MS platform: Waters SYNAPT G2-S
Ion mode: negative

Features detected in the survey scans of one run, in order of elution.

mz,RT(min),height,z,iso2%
539.284,7.01,1.5e3,-,-
281.621,7.01,1.0e3,-,-
237.149,7.01,8.5e2,-,-
305.139,7.01,8.1e2,-,-
463.195,7.01,7.6e2,-,-
584.232,7.01,7.0e2,-,-
457.243,7.01,6.9e2,-,-
499.253,7.01,6.4e2,-,-
485.274,7.01,4.7e2,-,-
493.242,7.07,1.6e3,-,-
399.185,7.07,1.6e3,-,-
287.610,7.07,1.4e3,2,-
460.226,7.07,9.2e2,-,-
393.227,7.07,6.6e2,-,-
283.190,7.07,5.3e2,-,-
353.199,7.15,1.7e3,-,-
353.232,7.15,1.3e3,-,-
431.266,7.15,4.6e2,-,-
411.236,7.15,3.2e2,-,-
245.067,7.21,1.9e3,2,-
433.242,7.21,1.7e3,-,-
501.304,7.21,5.9e2,-,-
441.111,7.27,1.1e3,-,-
503.321,7.27,1.1e3,-,-
465.209,7.27,8.7e2,-,-
239.165,7.27,8.4e2,-,-
496.262,7.27,5.7e2,-,-
447.256,7.35,1.8e3,-,-
255.160,7.35,1.8e3,-,-
469.244,7.35,9.8e2,-,-
351.163,7.35,6.6e2,-,-
337.163,7.35,6.3e2,-,-
481.279,7.35,6.1e2,-,-
263.165,7.35,5.0e2,-,-
479.263,7.35,4.4e2,-,-
359.207,7.41,1.2e3,-,-
331.188,7.41,4.4e2,-,-
146.961,7.41,4.2e2,-,-
351.218,7.41,3.4e2,-,-
255.066,7.49,1.9e3,-,-
269.175,7.49,7.9e2,-,-
323.223,7.49,3.4e2,-,-
463.194,7.54,1.3e3,1,-
225.059,7.54,6.1e2,-,-
371.207,7.54,4.4e2,-,-
537.266,7.54,4.1e2,-,-
319.190,7.54,3.9e2,-,-
483.257,7.54,3.9e2,-,-
457.279,7.54,3.3e2,-,-
223.170,7.54,3.2e2,-,-
313.238,7.54,2.9e2,-,-
173.872,7.54,1.9e2,-,-
373.186,7.62,1.8e3,-,-
469.278,7.62,8.6e2,-,-
471.296,7.62,3.0e2,-,-
473.271,7.68,7.7e2,-,-
281.175,7.68,4.3e2,-,-
211.170,7.68,3.7e2,-,-
342.874,7.68,3.6e2,-,-
242.942,7.68,2.7e2,-,-
349.200,7.68,1.6e2,-,-
379.211,7.74,1.0e3,-,-
714.062,7.74,2.5e2,-,-
520.906,7.74,2.5e2,-,-
309.167,7.82,1.0e3,-,-
243.196,7.82,7.9e2,-,-
483.293,7.82,6.4e2,-,-
341.106,7.82,3.8e2,-,-
423.238,7.82,3.5e2,-,-
393.170,7.88,1.8e3,1,-
279.614,7.88,1.0e3,2,-
183.012,7.88,5.4e2,-,-
225.070,7.88,4.5e2,-,-
441.251,8.01,1.4e3,-,-
260.915,8.01,2.4e2,-,-
177.903,8.09,8.7e2,-,-
327.217,8.09,3.9e2,-,-
289.120,8.15,8.1e2,-,-
187.941,8.15,2.7e2,-,-
485.277,8.21,1.0e3,1,-
146.939,8.21,5.8e2,-,-
196.906,8.21,2.4e2,-,-
529.305,8.34,7.3e2,-,-
295.137,8.34,4.2e2,-,-
248.079,8.34,2.8e2,-,-
196.922,8.34,1.3e2,-,-
395.246,8.42,4.4e2,-,-
312.170,8.42,3.0e2,-,-
174.864,8.42,2.9e2,-,-
233.155,8.48,4.0e2,-,-
157.932,8.48,2.6e2,-,-
295.227,8.56,4.7e2,-,-
489.276,8.56,3.4e2,-,-
335.226,8.56,2.3e2,-,-
251.131,8.62,9.3e2,-,-
269.211,8.62,5.0e2,-,-
473.281,8.67,9.4e2,1,-
271.227,8.67,6.8e2,-,-
367.215,8.67,4.3e2,-,-
349.204,8.67,4.0e2,-,-
297.243,8.75,1.5e3,-,-
343.249,8.75,1.2e3,-,-
315.253,8.75,9.2e2,-,-
192.928,8.75,5.8e2,-,-
150.915,8.75,5.3e2,-,-
280.618,8.75,2.7e2,-,-
600.850,8.75,2.2e2,-,-
148.919,8.75,1.4e2,-,-
307.193,8.81,6.5e2,-,-
267.143,8.81,2.3e2,-,-
464.875,8.81,2.3e2,-,-
309.175,8.89,5.0e2,-,-
280.624,8.89,4.8e2,-,-
260.916,8.89,3.4e2,-,-
224.062,8.89,3.1e2,-,-
166.911,8.89,2.1e2,-,-
283.136,8.95,4.2e2,-,-
112.051,8.95,1.5e2,-,-
240.910,9.03,2.5e2,-,-
217.853,9.09,1.8e2,-,-
309.154,9.14,2.1e2,-,-
396.891,9.22,6.5e2,-,-
181.992,9.22,3.7e2,-,-
294.830,9.22,3.4e2,-,-
421.227,9.22,2.6e2,-,-
121.029,9.22,2.4e2,-,-
430.804,9.22,2.3e2,-,-
297.243,9.28,1.8e3,1,-
328.903,9.28,5.9e2,-,-
682.806,9.28,2.8e2,-,-
326.903,9.36,9.4e2,-,-
848.720,9.36,3.3e2,-,-
462.877,9.36,2.8e2,-,-
830.649,9.36,2.5e2,-,-
171.947,9.36,2.0e2,-,-
196.024,9.36,1.9e2,-,-
407.186,9.42,1.2e3,1,-
187.007,9.42,8.7e2,-,-
377.272,9.42,8.7e2,-,-
309.172,9.42,5.2e2,-,-
176.894,9.42,4.3e2,-,-
165.042,9.42,4.0e2,-,-
154.947,9.42,3.8e2,-,-
479.118,9.42,3.5e2,-,-
254.925,9.42,3.5e2,-,-
172.991,9.42,3.1e2,-,-
196.903,9.42,3.1e2,-,-
250.840,9.42,2.7e2,-,-
748.786,9.42,2.5e2,-,-
768.770,9.42,2.4e2,-,-
750.800,9.42,2.3e2,-,-
102.957,9.50,1.4e3,-,-
394.890,9.50,1.1e3,-,-
114.934,9.50,1.0e3,-,-
256.846,9.50,9.0e2,-,-
478.847,9.50,6.9e2,-,-
562.809,9.50,6.5e2,-,-
195.906,9.50,6.3e2,-,-
782.740,9.50,6.3e2,-,-
714.756,9.50,5.4e2,-,-
100.925,9.50,4.4e2,-,-
300.809,9.50,3.7e2,-,-
788.685,9.50,3.1e2,-,-
836.685,9.50,2.8e2,-,-
832.672,9.50,2.8e2,-,-
798.799,9.50,2.8e2,-,-
840.713,9.50,2.6e2,-,-
477.196,9.50,2.4e2,-,-
842.708,9.50,2.4e2,-,-
342.872,9.56,1.5e3,1,-
206.898,9.56,1.3e3,-,-
216.853,9.56,1.2e3,-,-
190.928,9.56,9.0e2,-,-
426.833,9.56,8.8e2,-,-
118.927,9.56,7.7e2,-,-
432.193,9.56,6.5e2,-,-
258.915,9.56,6.4e2,-,-
594.840,9.56,6.1e2,-,-
698.782,9.56,5.4e2,-,-
177.903,9.56,5.0e2,-,-
720.784,9.56,4.9e2,-,-
766.768,9.56,4.9e2,-,-
134.061,9.56,3.8e2,-,-
257.078,9.56,2.6e2,-,-
207.897,9.56,2.6e2,-,-
700.781,9.56,2.2e2,-,-
263.104,9.56,1.7e2,-,-
271.228,9.61,1.2e3,-,-
199.851,9.61,5.8e2,-,-
104.954,9.61,5.4e2,-,-
433.189,9.61,5.3e2,-,-
578.866,9.61,5.3e2,-,-
308.914,9.61,5.2e2,-,-
798.710,9.61,5.2e2,-,-
374.811,9.61,5.0e2,-,-
184.916,9.61,5.0e2,-,-
614.822,9.61,3.9e2,-,-
244.977,9.61,3.0e2,-,-
444.891,9.61,2.8e2,-,-
538.883,9.61,2.6e2,-,-
704.731,9.61,2.5e2,-,-
732.815,9.61,2.4e2,-,-
236.840,9.61,2.1e2,-,-
196.869,9.61,1.9e2,-,-
588.896,9.69,9.8e2,-,-
494.820,9.69,7.2e2,-,-
546.834,9.69,5.6e2,-,-
332.844,9.69,4.4e2,-,-
284.841,9.69,3.6e2,-,-
172.957,9.69,3.3e2,-,-
385.937,9.69,3.2e2,-,-
376.904,9.69,2.9e2,-,-
840.702,9.69,2.3e2,-,-
646.857,9.69,2.3e2,-,-
818.785,9.69,2.1e2,-,-
786.751,9.69,2.1e2,-,-
773.788,9.69,2.0e2,-,-
520.744,9.69,1.9e2,-,-
764.692,9.69,1.7e2,-,-
798.718,9.75,8.0e2,-,-
756.820,9.75,7.8e2,1,-
526.853,9.75,7.2e2,-,-
630.795,9.75,5.8e2,-,-
510.792,9.75,5.7e2,-,-
102.932,9.75,5.0e2,-,-
562.805,9.75,4.9e2,-,-
187.098,9.75,4.6e2,-,-
834.754,9.75,3.7e2,-,-
772.708,9.75,3.1e2,-,-
846.718,9.75,2.9e2,-,-
254.809,9.75,2.7e2,-,-
432.855,9.75,2.5e2,-,-
831.668,9.75,2.1e2,-,-
431.192,9.83,1.6e3,-,-
128.928,9.83,1.1e3,-,-
358.846,9.83,8.3e2,1,-
730.729,9.83,5.9e2,-,-
239.835,9.83,5.5e2,-,-
646.766,9.83,5.5e2,-,-
656.882,9.83,5.2e2,-,-
198.865,9.83,4.3e2,-,-
746.703,9.83,4.0e2,-,-
223.841,9.83,3.8e2,-,-
160.935,9.83,3.7e2,-,-
233.973,9.83,3.2e2,-,-
804.723,9.83,3.0e2,-,-
184.864,9.83,2.8e2,-,-
129.928,9.83,2.5e2,-,-
442.893,9.89,6.9e2,-,-
678.799,9.89,6.8e2,-,-
272.883,9.89,5.4e2,-,-
170.944,9.89,5.3e2,-,-
832.741,9.89,3.8e2,-,-
756.738,9.89,3.7e2,-,-
526.769,9.89,3.0e2,-,-
458.770,9.89,2.9e2,-,-
678.712,9.89,2.9e2,-,-
848.709,9.89,2.7e2,-,-
552.778,9.89,2.6e2,-,-
306.822,9.97,1.0e3,3,-
410.859,9.97,8.9e2,-,-
578.781,9.97,6.7e2,-,-
500.836,9.97,6.5e2,-,-
416.870,9.97,5.5e2,-,-
814.782,9.97,4.5e2,-,-
798.807,9.97,3.7e2,-,-
730.814,9.97,3.3e2,-,-
202.858,9.97,2.6e2,-,-
348.818,9.97,2.6e2,-,-
690.834,9.97,2.6e2,-,-
724.869,9.97,2.5e2,-,-
636.738,9.97,1.9e2,-,-
337.204,10.03,1.8e3,1,-
222.840,10.03,9.5e2,-,-
312.835,10.03,7.1e2,-,-
714.756,10.03,5.9e2,-,-
804.740,10.03,5.2e2,-,-
662.741,10.03,4.1e2,-,-
378.274,10.03,3.8e2,-,-
830.664,10.03,3.5e2,-,-
800.717,10.03,3.3e2,-,-
780.742,10.03,2.9e2,-,-
652.773,10.03,2.9e2,-,-
564.806,10.03,2.6e2,-,-
596.837,10.03,2.5e2,-,-
816.684,10.03,2.4e2,-,-
328.902,10.03,2.1e2,-,-
142.996,10.03,1.8e2,-,-
290.858,10.09,6.1e2,-,-
142.928,10.09,5.1e2,-,-
275.884,10.09,4.3e2,-,-
526.762,10.09,4.1e2,-,-
264.857,10.09,4.0e2,-,-
638.820,10.09,2.6e2,-,-
201.858,10.16,7.2e2,-,-
442.802,10.16,5.6e2,-,-
280.898,10.16,5.1e2,-,-
307.823,10.16,3.5e2,-,-
390.786,10.16,3.3e2,-,-
264.966,10.16,2.3e2,-,-
348.885,10.22,7.0e2,-,-
101.934,10.30,1.1e3,-,-
238.815,10.30,4.5e2,-,-
328.809,10.30,4.1e2,-,-
626.793,10.30,3.6e2,-,-
738.759,10.30,3.2e2,-,-
296.871,10.30,2.7e2,-,-
434.189,10.30,2.1e2,-,-
212.911,10.36,7.9e2,-,-
308.917,10.36,4.7e2,-,-
183.012,10.36,4.6e2,-,-
528.854,10.36,2.2e2,-,-
830.749,10.44,5.6e2,-,-
584.807,10.44,4.6e2,-,-
516.808,10.44,3.7e2,-,-
840.706,10.44,3.6e2,-,-
706.804,10.44,3.5e2,-,-
820.702,10.44,3.3e2,-,-
280.895,10.44,3.2e2,-,-
594.751,10.44,3.2e2,-,-
309.151,10.44,3.2e2,-,-
432.859,10.44,2.8e2,-,-
453.924,10.44,2.5e2,-,-
228.884,10.44,1.8e2,-,-
225.955,10.44,1.8e2,-,-
822.723,10.44,1.6e2,-,-
333.134,10.50,1.3e3,1,-
146.923,10.50,3.7e2,-,-
696.778,10.50,2.9e2,-,-
806.724,10.50,2.0e2,-,-
652.794,10.55,6.5e2,-,-
141.924,10.55,5.9e2,-,-
770.697,10.55,2.9e2,-,-
294.181,10.55,2.4e2,-,-
401.912,10.55,2.2e2,-,-
179.055,10.55,2.1e2,-,-
197.067,10.55,2.0e2,-,-
213.912,10.55,1.9e2,-,-
689.832,10.55,1.9e2,-,-
267.155,10.63,3.0e2,-,-
840.693,10.63,2.6e2,-,-
101.941,10.63,2.2e2,-,-
353.200,10.63,1.8e2,-,-
836.760,10.63,1.5e2,-,-
365.139,10.69,7.1e2,-,-
762.751,10.69,3.9e2,-,-
516.813,10.69,3.8e2,-,-
712.748,10.69,2.7e2,-,-
176.895,10.69,2.4e2,-,-
128.036,10.69,2.2e2,-,-
392.877,10.77,3.5e2,-,-
774.792,10.77,3.1e2,-,-
696.769,10.77,2.9e2,-,-
244.975,10.77,2.7e2,-,-
172.957,10.77,2.2e2,-,-
145.924,10.83,5.9e2,-,-
236.961,10.83,2.9e2,-,-
826.807,10.83,2.8e2,-,-
442.807,10.83,2.3e2,-,-
237.944,10.91,4.3e2,-,-
706.796,10.91,4.2e2,-,-
780.725,10.91,4.0e2,-,-
578.866,10.91,2.4e2,-,-
376.902,10.91,2.2e2,-,-
228.900,10.91,1.9e2,-,-
137.893,10.91,1.4e2,-,-
748.780,10.96,4.1e2,-,-
714.748,10.96,2.4e2,-,-
757.818,10.96,1.8e2,-,-
818.694,10.96,1.6e2,-,-
542.824,11.02,6.0e2,-,-
134.061,11.02,3.0e2,-,-
132.900,11.02,2.7e2,-,-
296.887,11.02,2.6e2,-,-
686.746,11.02,2.3e2,-,-
306.828,11.02,1.9e2,-,-
732.815,11.10,2.9e2,-,-
408.848,11.10,2.6e2,-,-
798.718,11.10,2.4e2,1,-
562.802,11.10,2.1e2,-,-
494.814,11.10,1.6e2,-,-
668.756,11.16,4.2e2,-,-
796.703,11.16,3.2e2,-,-
311.201,11.16,2.3e2,-,-
705.796,11.16,2.3e2,-,-
418.879,11.24,4.5e2,-,-
385.939,11.24,3.2e2,-,-
250.964,11.24,3.1e2,-,-
569.830,11.24,2.7e2,-,-
434.852,11.24,2.6e2,-,-
728.712,11.24,1.8e2,-,-
178.051,11.29,1.1e3,-,-
774.788,11.29,4.7e2,-,-
726.716,11.29,2.6e2,-,-
257.080,11.29,1.6e2,-,-
724.874,11.29,1.6e2,-,-
804.735,11.37,7.2e2,-,-
722.771,11.37,4.8e2,-,-
738.751,11.37,3.0e2,-,-
151.012,11.37,2.8e2,-,-
